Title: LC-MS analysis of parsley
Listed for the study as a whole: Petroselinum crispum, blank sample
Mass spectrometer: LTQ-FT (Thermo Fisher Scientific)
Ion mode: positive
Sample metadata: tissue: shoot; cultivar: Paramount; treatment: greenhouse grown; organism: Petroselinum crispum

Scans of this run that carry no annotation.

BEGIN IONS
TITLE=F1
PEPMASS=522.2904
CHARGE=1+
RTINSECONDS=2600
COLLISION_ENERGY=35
468.9184 100
478.1833 36
486.5172 8
504.1210 8
466.9561 5
204.8909 5
175.0869 4
427.0533 4
441.0347 3
476.8775 3
505.3937 3
479.2352 3
487.3282 3
457.2111 2
END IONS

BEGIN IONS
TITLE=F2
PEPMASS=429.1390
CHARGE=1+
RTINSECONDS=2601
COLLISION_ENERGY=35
411.1932 100
410.2037 57
393.3070 53
305.1349 43
367.2794 39
240.1523 36
369.0841 35
379.3351 29
411.9267 29
402.1139 28
145.0622 25
275.0402 22
374.8529 20
356.2323 19
END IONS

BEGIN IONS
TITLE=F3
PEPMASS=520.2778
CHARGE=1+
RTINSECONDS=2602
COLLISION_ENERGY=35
466.9672 100
484.8179 7
424.7029 5
248.9198 4
293.1394 3
438.9930 3
337.0665 2
END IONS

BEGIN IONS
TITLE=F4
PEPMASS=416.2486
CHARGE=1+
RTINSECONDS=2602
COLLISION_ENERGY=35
399.1028 100
352.9451 12
234.9403 5
190.9003 4
146.9989 4
278.8850 3
323.1456 3
END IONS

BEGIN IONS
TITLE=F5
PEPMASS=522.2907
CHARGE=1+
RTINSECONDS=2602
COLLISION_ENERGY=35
469.1893 100
478.2332 15
466.8346 7
486.9825 6
504.2190 5
426.8875 5
441.1151 5
486.2284 3
390.3519 3
250.0403 3
294.9738 2
251.1508 2
END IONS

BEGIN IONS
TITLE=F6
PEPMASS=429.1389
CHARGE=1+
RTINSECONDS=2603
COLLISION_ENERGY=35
401.4227 100
281.2472 61
369.0902 49
411.3217 48
362.3277 48
382.9261 45
285.2223 43
414.4460 39
253.1624 38
385.1385 32
341.0141 32
364.2414 24
324.3882 24
289.2555 24
END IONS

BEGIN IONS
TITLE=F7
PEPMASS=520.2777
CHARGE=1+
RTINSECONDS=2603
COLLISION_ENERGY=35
466.9522 100
484.6776 9
425.0326 6
249.0699 4
438.9567 3
191.0515 2
END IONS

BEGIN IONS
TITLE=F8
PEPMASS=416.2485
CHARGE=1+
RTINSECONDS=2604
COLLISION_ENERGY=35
399.1422 100
352.8976 13
235.0301 7
278.9459 5
190.8788 4
147.0374 4
323.0967 3
END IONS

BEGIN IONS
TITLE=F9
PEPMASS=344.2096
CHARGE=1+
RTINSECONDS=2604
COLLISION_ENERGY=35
326.3148 100
329.1062 49
312.2365 22
330.1187 19
344.2109 16
217.8076 16
273.2982 16
301.8716 14
143.0757 13
269.1591 13
207.0689 12
197.0663 11
311.1421 11
298.3227 10
END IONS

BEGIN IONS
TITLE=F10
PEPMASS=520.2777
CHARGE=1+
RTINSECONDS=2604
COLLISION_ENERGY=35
468.0345 100
467.1600 23
485.7691 11
426.0768 4
440.0168 3
503.2335 2
249.9993 2
END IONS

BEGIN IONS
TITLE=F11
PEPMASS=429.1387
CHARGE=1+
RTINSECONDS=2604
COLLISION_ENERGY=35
410.7132 100
305.2217 49
383.0997 44
365.2724 39
255.2144 39
201.0093 34
412.1039 33
311.2820 31
411.3674 29
386.1383 28
362.8195 27
401.7191 25
400.4768 23
366.3849 19
END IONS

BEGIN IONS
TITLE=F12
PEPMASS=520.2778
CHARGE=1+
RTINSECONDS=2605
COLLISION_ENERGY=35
466.9161 100
425.0476 5
485.0320 5
249.0173 3
484.2659 3
191.0649 3
439.0637 3
293.0289 2
END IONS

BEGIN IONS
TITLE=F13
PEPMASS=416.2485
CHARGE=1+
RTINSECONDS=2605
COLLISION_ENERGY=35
399.1489 100
353.0475 12
234.9645 6
278.8490 4
146.9790 4
190.9597 4
END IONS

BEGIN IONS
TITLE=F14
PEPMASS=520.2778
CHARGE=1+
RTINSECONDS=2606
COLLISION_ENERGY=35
468.0428 100
467.4008 21
485.9461 9
426.0162 6
440.0090 3
485.1786 3
249.9547 2
END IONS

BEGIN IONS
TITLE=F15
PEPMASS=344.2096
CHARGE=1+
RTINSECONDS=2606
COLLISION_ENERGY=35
315.3853 100
329.3611 44
327.3836 31
330.3187 27
312.3538 22
328.1929 21
241.1223 20
284.3454 18
165.1741 18
311.0376 18
301.9818 15
223.1457 15
136.9133 14
116.0428 14
END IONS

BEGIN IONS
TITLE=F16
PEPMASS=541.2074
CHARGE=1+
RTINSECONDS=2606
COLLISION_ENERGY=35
523.2073 100
483.3262 3
END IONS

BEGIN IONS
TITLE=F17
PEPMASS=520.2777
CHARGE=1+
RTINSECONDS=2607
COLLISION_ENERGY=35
467.9046 100
485.7546 8
426.1125 4
503.0931 2
248.8887 2
440.1882 2
484.9313 2
END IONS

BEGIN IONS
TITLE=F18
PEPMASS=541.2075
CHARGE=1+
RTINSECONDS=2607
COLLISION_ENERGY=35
523.2239 100
483.3715 3
END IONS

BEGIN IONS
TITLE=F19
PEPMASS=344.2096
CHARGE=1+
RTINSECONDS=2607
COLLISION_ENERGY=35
325.6902 100
312.3572 58
269.0891 47
305.7209 43
301.1381 38
111.9355 32
270.1435 29
297.9590 27
316.3244 27
311.3453 25
285.3243 23
317.2192 21
265.1613 18
282.3188 18
END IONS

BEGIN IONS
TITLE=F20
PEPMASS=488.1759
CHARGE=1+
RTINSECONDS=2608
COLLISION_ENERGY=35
306.9240 100
470.4972 66
289.0297 26
444.2700 12
426.9736 9
162.9191 8
305.6963 8
478.8140 8
452.1589 6
423.1632 6
311.2917 6
471.2677 4
398.2063 4
464.6564 4
END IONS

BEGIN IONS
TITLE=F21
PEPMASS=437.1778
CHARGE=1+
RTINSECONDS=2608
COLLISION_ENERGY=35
379.3021 100
315.2276 8
419.1454 3
END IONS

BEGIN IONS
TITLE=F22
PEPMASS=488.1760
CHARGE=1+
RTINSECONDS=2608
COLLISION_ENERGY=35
307.0277 100
470.5408 95
288.9927 35
162.9983 20
306.3577 17
469.7429 17
288.2522 10
144.8838 6
271.0002 5
444.2968 4
452.5069 4
325.9486 3
406.9455 2
END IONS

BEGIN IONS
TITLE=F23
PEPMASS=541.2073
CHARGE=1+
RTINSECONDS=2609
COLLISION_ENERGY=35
523.2346 100
483.2847 3
END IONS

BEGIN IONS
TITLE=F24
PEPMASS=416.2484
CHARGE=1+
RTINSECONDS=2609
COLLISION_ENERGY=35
400.1780 100
399.1422 33
354.0317 14
352.8717 5
235.0130 4
190.8937 4
146.9407 3
279.9259 3
236.0950 3
278.8633 2
148.0463 2
END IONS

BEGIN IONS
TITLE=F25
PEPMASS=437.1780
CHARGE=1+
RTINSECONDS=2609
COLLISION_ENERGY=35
379.1920 100
315.0485 6
END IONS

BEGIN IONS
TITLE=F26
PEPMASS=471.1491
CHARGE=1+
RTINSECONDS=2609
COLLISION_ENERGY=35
427.2918 100
453.2111 43
424.5008 29
443.1858 23
413.1384 22
341.9012 13
444.2809 13
407.8410 12
425.2592 12
289.1360 11
411.4375 11
412.1197 10
313.1736 10
291.1129 9
END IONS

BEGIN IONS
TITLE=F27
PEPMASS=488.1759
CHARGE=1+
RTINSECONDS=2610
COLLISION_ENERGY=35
307.0201 100
470.5584 90
288.9438 48
162.9708 23
469.6607 13
288.2413 7
144.8572 6
271.2820 3
453.0999 2
END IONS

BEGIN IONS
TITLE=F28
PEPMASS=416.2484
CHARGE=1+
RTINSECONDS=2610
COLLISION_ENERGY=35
400.1246 100
399.2640 35
354.1126 13
353.2228 6
234.9612 4
279.9236 4
147.0026 3
235.9769 3
324.0017 3
278.8791 2
190.9274 2
END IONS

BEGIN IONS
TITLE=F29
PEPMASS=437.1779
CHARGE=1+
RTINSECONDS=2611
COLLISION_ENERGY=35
379.2131 100
315.1432 4
298.1024 2
419.0996 2
END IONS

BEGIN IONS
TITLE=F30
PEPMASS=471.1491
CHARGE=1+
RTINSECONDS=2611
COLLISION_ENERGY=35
427.1197 100
453.2491 60
424.4360 46
452.4244 43
289.0325 18
385.0798 14
428.2294 11
380.7040 10
349.1423 10
347.3207 9
228.9683 9
434.8624 9
309.1847 8
407.0084 8
END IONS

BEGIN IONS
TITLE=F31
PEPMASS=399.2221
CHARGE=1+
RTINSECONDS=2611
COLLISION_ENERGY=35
352.9943 100
234.9899 49
190.8044 43
146.9981 34
279.0401 25
323.2357 12
297.2032 12
177.0950 9
295.0883 8
251.0250 7
132.9817 7
264.8558 6
355.2169 5
367.1412 5
END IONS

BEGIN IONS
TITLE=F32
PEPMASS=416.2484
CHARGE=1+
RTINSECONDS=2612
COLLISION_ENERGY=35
400.1065 100
399.1223 44
354.0039 12
353.0706 6
234.9472 5
147.0052 4
280.1060 3
235.9759 3
191.0037 3
278.8503 2
END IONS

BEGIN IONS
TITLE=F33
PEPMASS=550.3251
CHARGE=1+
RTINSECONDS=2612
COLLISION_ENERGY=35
497.0599 100
455.0655 7
234.9466 6
191.0866 6
323.0649 4
278.9942 4
END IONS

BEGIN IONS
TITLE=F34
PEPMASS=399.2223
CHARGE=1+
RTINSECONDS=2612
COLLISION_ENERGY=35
352.9537 100
235.0778 49
190.8704 44
146.9680 40
278.8710 25
295.1458 14
323.1470 13
207.1111 11
310.9374 9
297.2163 9
251.1990 7
381.2704 7
237.1827 5
305.2749 5
END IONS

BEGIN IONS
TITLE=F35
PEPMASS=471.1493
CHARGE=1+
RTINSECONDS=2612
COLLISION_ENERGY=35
427.3164 100
424.3804 69
453.5020 44
452.5189 33
435.3079 26
407.4006 20
425.2669 16
289.1088 16
287.0002 16
303.1671 15
428.2374 14
454.3874 13
447.9569 12
347.3197 10
END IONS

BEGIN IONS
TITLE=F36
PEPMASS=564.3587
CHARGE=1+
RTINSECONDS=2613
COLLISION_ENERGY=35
547.1843 100
473.2515 20
END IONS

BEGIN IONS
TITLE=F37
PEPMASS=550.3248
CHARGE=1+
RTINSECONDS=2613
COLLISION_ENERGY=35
497.0408 100
235.0461 6
455.1702 6
191.0014 5
278.9361 4
322.9028 4
END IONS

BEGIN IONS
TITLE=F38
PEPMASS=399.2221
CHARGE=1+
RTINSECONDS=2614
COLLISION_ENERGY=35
353.0817 100
147.0284 59
190.9471 54
234.9605 51
278.8969 37
323.0845 22
297.3714 14
352.3895 14
341.3317 11
266.9730 10
295.0749 9
132.9780 9
207.1546 8
176.8493 7
END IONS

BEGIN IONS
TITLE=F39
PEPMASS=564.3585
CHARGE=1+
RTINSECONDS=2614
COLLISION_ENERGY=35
547.1584 100
473.2012 21
END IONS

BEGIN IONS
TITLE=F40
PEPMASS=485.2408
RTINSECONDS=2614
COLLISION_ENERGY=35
467.2697 100
441.1645 36
333.2432 21
323.1238 15
352.9633 14
395.2890 9
398.2081 8
289.1341 7
378.1431 7
335.0859 7
439.3200 7
364.3028 7
455.3321 6
317.0896 5
END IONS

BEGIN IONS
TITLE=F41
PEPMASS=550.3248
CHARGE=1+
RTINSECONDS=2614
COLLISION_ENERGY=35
497.1031 100
498.1025 10
455.0692 5
234.9979 4
190.9656 3
278.8895 3
323.0129 3
END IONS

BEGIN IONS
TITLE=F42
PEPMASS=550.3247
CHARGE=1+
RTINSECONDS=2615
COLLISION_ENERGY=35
497.1245 100
455.0138 7
234.9536 6
191.0268 5
278.9260 4
322.9858 3
END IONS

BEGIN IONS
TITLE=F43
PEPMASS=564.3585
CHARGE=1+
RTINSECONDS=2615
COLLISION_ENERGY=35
547.1504 100
473.2122 22
END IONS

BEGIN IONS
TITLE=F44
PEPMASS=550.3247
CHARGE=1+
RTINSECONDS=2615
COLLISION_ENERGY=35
497.0700 100
454.9821 5
498.1711 5
190.9857 4
235.0001 4
323.0136 3
278.9797 2
END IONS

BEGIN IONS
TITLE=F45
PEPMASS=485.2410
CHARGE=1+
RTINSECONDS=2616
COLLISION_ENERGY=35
467.2236 100
441.2041 43
323.0795 23
333.1529 18
398.3114 9
469.9190 8
335.1650 8
321.1794 7
353.3019 6
305.2914 5
254.3065 5
396.8911 4
191.1360 3
271.3173 3
END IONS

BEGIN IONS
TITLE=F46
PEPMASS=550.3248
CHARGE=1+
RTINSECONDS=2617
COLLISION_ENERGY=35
497.1332 100
498.1171 10
455.0355 5
235.0248 4
190.9679 3
323.0585 3
279.0388 2
END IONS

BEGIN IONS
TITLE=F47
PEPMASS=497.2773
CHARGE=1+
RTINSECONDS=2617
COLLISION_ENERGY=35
479.2268 100
146.9884 62
190.9470 50
234.8920 28
455.1472 26
453.2257 14
323.0550 11
278.9894 9
367.1401 7
437.1058 7
324.7884 5
454.5303 4
379.3042 4
480.2769 4
END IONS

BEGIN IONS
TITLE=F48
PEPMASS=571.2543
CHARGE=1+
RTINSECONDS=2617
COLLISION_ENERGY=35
553.3045 100
513.4063 3
552.2752 2
END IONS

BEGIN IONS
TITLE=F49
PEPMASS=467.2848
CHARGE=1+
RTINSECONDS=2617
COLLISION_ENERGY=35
449.3077 100
305.1421 80
191.1711 33
147.0708 32
235.0730 25
205.0016 20
421.3209 19
249.0882 17
279.0781 12
439.1289 12
423.1347 11
408.9864 10
292.9737 10
407.0729 10
END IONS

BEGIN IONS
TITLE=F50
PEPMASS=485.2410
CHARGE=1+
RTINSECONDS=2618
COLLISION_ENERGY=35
467.2979 100
441.2678 39
398.2320 16
335.0444 13
333.1194 13
323.0196 11
353.2726 7
439.2714 6
380.2707 5
289.0928 5
449.3525 5
411.3048 4
455.3998 4
442.3222 3
END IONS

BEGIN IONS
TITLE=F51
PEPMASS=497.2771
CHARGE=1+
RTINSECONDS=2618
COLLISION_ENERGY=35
479.2455 100
191.0430 96
146.9614 79
234.9999 58
455.3293 24
453.3758 22
437.3227 17
454.7067 16
323.0702 15
279.0031 13
480.2984 12
411.0920 9
488.0879 7
189.0210 6
END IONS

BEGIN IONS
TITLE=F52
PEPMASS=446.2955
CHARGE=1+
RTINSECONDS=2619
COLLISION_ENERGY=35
429.1482 100
341.2087 2
END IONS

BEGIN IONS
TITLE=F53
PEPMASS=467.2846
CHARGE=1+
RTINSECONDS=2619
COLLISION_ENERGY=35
449.2791 100
305.3500 66
304.7086 35
269.1815 21
438.9301 16
146.9772 12
235.1600 8
251.1562 8
419.1936 7
421.2543 7
431.3137 7
307.0329 7
249.0682 6
311.0020 6
END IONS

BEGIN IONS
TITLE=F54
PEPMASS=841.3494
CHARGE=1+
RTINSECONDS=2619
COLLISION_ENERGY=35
809.2535 100
647.2831 44
684.1846 34
679.2510 33
652.3243 26
626.2756 21
791.2573 10
670.1085 6
629.2553 6
464.2802 5
522.2660 5
603.2825 5
643.2900 4
823.2674 3
END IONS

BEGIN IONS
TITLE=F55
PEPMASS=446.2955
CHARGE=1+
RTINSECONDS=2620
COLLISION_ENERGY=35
429.1888 100
147.0311 2
END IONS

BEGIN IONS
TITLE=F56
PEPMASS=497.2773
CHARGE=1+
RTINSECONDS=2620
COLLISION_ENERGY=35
479.3081 100
147.0125 89
190.9839 77
235.0640 49
455.2346 27
278.9991 15
437.2788 15
335.1443 14
453.4465 14
480.3975 14
454.4904 11
323.1379 8
189.0402 7
451.3476 6
END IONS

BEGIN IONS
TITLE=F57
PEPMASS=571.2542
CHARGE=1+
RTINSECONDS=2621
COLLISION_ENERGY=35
553.3118 100
554.2449 6
END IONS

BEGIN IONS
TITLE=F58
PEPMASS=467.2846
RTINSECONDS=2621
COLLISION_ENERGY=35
305.1442 100
269.2457 23
449.3009 21
287.1550 13
184.0228 3
251.1423 3
439.1745 3
291.1989 3
205.0624 2
218.9520 2
END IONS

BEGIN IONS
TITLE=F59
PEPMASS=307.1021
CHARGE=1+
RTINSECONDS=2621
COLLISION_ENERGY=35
289.1006 100
290.1771 99
205.0297 50
271.0866 41
126.8847 26
292.1131 20
279.1308 18
265.1970 18
162.9979 17
187.1278 13
262.8011 12
246.9995 11
275.0602 10
261.1006 8
END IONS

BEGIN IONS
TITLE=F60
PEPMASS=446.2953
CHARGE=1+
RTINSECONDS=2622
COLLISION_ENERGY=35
429.1824 100
147.0608 2
END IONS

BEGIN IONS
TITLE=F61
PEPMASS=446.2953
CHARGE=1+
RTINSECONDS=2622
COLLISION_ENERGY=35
430.1748 100
429.3747 20
END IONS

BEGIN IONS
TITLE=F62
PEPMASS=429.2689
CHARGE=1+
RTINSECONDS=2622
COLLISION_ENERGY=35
411.2645 100
177.1212 63
146.9369 58
190.7899 27
341.1516 26
385.2333 25
279.0635 20
253.1568 20
233.0419 17
221.2246 16
132.9478 14
265.0110 14
353.4196 11
380.7013 10
END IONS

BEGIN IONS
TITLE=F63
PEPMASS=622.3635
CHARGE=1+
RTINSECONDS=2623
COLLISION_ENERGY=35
605.1695 100
587.1474 11
323.1472 4
559.2453 3
367.0590 3
234.9594 3
279.0081 2
499.0478 2
517.2308 2
561.1285 2
411.0399 2
END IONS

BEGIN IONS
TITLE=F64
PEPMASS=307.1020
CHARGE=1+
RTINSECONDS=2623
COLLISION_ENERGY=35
290.1630 100
289.0891 90
205.0145 44
246.9991 26
292.2987 18
217.2324 16
271.0963 16
279.0805 15
261.2661 15
275.0786 15
126.9599 14
231.0123 14
190.9519 11
262.1856 10
END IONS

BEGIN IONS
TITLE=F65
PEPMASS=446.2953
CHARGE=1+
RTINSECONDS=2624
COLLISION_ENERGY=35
430.3196 100
429.6794 30
342.2596 2
END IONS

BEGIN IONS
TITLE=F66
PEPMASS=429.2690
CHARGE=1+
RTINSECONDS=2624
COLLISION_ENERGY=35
146.9803 100
176.9911 90
132.9412 78
341.1799 50
385.2215 41
221.1421 40
190.8105 31
265.1290 29
411.1352 25
309.0396 23
322.9015 16
353.1274 15
297.2359 12
234.8940 11
END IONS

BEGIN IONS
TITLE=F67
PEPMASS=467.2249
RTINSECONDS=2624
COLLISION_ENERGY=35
304.9507 100
287.2623 15
269.2775 14
449.2464 13
383.2654 8
457.8152 6
448.1266 6
409.4007 4
303.2634 4
431.4673 4
295.2779 3
423.2083 3
300.8517 3
233.0812 3
END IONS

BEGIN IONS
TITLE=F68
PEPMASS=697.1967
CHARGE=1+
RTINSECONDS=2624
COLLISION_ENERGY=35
565.0604 100
271.0323 80
433.1507 37
403.1273 16
313.0569 3
END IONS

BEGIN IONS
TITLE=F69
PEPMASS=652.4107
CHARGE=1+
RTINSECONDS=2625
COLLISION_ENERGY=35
635.2335 100
397.1839 3
309.1664 3
353.1210 3
591.3553 2
547.2025 2
265.1337 2
END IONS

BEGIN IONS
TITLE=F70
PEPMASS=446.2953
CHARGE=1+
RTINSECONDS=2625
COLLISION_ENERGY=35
430.1745 100
END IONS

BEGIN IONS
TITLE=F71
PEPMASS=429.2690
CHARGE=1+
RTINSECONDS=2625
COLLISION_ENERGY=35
147.0162 100
177.0575 86
133.1189 80
341.1787 59
385.1751 58
220.9151 34
265.0314 32
309.1097 22
322.9021 21
411.0734 18
297.2967 16
190.8645 15
234.7892 12
209.0203 12
END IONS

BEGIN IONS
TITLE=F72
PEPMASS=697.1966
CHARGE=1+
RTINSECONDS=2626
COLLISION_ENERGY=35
565.0250 100
271.0255 80
433.0738 35
403.1168 16
313.1710 3
END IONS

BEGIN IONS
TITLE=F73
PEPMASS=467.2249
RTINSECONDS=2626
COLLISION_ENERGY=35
449.2809 100
305.2546 70
448.2627 23
438.9165 21
386.2138 19
363.0707 17
360.7968 14
409.2277 14
269.1291 10
389.1242 9
335.3415 8
328.8273 8
215.0050 7
297.0188 6
END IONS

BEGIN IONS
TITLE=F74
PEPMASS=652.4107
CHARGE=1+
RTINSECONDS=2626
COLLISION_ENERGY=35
635.1985 100
634.5654 7
309.2324 3
353.1113 3
547.2330 3
591.3281 3
397.1344 2
265.1031 2
616.9948 2
END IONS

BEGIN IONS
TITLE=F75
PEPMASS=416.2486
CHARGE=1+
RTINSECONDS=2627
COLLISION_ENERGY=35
399.2138 100
353.2114 9
235.1163 5
279.0789 4
190.9545 4
147.0637 4
323.0968 2
297.2628 2
END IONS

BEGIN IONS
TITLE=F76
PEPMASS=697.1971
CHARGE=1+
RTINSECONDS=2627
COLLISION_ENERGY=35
565.1598 100
271.0624 83
433.1635 37
403.1013 17
313.1610 3
END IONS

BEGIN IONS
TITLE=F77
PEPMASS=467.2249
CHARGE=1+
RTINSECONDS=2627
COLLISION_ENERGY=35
305.0551 100
449.2455 47
423.3318 23
448.1275 22
269.0107 19
343.2581 15
254.1987 10
383.3435 10
394.3059 7
450.2041 7
250.9267 6
437.9119 5
404.9790 5
369.2989 5
END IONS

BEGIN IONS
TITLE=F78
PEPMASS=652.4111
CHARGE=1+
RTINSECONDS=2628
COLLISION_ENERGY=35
635.2199 100
591.2336 3
353.1345 3
309.0542 3
397.2427 2
END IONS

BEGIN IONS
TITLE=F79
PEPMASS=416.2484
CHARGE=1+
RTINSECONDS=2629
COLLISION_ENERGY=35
399.0724 100
353.1321 12
235.1182 5
190.8882 4
146.9838 4
279.1913 3
323.0497 3
END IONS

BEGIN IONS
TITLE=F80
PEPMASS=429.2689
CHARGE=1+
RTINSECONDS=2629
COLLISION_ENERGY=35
177.0198 100
147.0119 70
412.0593 69
147.9778 58
133.0609 50
370.1737 41
342.0993 32
297.3253 30
177.9950 28
190.7880 27
298.3114 25
386.2975 23
368.3999 19
222.2222 18
END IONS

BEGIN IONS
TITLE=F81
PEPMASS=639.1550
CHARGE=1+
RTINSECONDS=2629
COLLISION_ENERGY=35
301.0580 100
286.0578 8
463.0975 6
621.2931 2
END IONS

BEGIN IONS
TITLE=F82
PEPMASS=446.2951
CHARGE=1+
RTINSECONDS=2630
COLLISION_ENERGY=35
431.1968 100
END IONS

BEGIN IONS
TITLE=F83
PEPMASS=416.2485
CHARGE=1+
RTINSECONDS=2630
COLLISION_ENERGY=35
399.1203 100
353.0979 12
234.9939 5
278.9948 4
190.8478 4
147.0127 4
323.1806 3
END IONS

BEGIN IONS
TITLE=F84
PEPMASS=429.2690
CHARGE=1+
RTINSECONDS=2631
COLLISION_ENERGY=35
146.9502 100
177.0771 95
342.1765 58
386.1986 57
133.0604 54
178.0511 49
412.1158 46
147.9142 35
134.0562 33
265.0368 33
221.1803 31
222.1990 28
309.1059 28
368.1046 24
END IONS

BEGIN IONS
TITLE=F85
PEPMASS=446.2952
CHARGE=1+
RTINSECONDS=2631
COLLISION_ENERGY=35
431.1131 100
END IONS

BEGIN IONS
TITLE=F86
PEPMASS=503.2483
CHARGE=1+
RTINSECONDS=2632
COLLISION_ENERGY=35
323.1718 100
311.2377 53
341.0745 51
485.1262 34
441.3537 24
371.0987 20
458.9917 16
175.0473 14
309.3603 13
209.1959 12
486.1567 9
494.0197 8
161.1032 7
401.1651 7
END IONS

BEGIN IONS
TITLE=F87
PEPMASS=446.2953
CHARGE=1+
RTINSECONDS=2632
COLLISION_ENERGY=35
431.1884 100
END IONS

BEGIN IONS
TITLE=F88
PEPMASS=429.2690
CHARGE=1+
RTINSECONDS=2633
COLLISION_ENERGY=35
177.0931 100
386.2929 95
133.0441 92
148.0353 88
146.9892 62
412.2065 61
178.0649 52
221.1678 49
309.9882 34
398.0988 27
309.3418 26
342.2889 26
222.1336 25
387.1890 23
END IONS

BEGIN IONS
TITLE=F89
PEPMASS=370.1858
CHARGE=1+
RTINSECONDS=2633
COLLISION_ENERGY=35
339.0934 100
208.1878 75
355.1913 55
305.9604 49
308.2330 43
161.9471 39
352.4209 34
311.2589 33
361.8144 32
340.2617 30
328.3445 30
300.2173 24
289.8880 23
356.2737 21
END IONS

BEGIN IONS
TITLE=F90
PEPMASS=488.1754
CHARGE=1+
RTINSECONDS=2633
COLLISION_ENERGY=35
307.0280 100
470.7559 76
289.1466 40
469.9355 31
162.8522 22
309.1617 14
306.2631 10
326.1369 6
452.1933 5
444.4304 5
271.0461 4
144.9683 4
443.6890 4
434.8557 4
END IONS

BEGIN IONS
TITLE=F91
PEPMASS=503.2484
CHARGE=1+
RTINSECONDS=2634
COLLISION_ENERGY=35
323.1898 100
485.2655 55
311.1103 35
341.0632 26
441.2813 23
309.1806 12
291.1161 12
486.1839 10
174.9905 8
457.2682 6
173.0990 6
467.1542 6
371.3197 6
404.2859 5
END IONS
